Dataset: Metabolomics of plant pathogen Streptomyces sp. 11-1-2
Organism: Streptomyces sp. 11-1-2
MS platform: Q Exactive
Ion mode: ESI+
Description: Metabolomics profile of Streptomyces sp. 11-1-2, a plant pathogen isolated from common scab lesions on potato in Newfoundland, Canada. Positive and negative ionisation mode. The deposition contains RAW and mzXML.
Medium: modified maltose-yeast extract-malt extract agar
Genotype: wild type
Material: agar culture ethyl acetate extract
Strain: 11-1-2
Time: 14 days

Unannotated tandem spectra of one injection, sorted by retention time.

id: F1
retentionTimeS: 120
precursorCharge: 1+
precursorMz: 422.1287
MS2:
159.0277 (100) / 268.0790 (10) / 286.0896 (27)

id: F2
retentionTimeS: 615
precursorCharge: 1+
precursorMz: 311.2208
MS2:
81.0704 (76) / 86.0969 (45) / 93.0703 (66) / 95.0859 (100) / 105.0702 (55) / 107.0858 (86) / 109.1014 (90) / 119.0857 (60)
121.1013 (63) / 125.0962 (54) / 133.1011 (60) / 137.0961 (48) / 166.1225 (53) / 174.0374 (48) / 283.0597 (45) / 293.1749 (52)
293.2111 (86) / 311.2201 (54)

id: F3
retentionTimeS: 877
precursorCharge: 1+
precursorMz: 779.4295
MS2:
94.8671 (37) / 107.0859 (94) / 125.0963 (100) / 167.9254 (40) / 175.8931 (36) / 185.1175 (50) / 202.9391 (44) / 464.2463 (41)
506.0307 (44) / 711.2275 (40) / 762.4226 (52)

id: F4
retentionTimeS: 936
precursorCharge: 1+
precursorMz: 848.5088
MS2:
81.0705 (9) / 95.0862 (11) / 107.0867 (6) / 120.0818 (5) / 123.1181 (6) / 159.1176 (5) / 180.1481 (5) / 293.1376 (7)
357.0164 (6) / 375.4229 (6) / 393.4860 (5) / 398.8851 (5) / 530.2830 (6) / 647.4502 (13) / 749.9465 (6) / 830.4980 (11)
848.5135 (100)
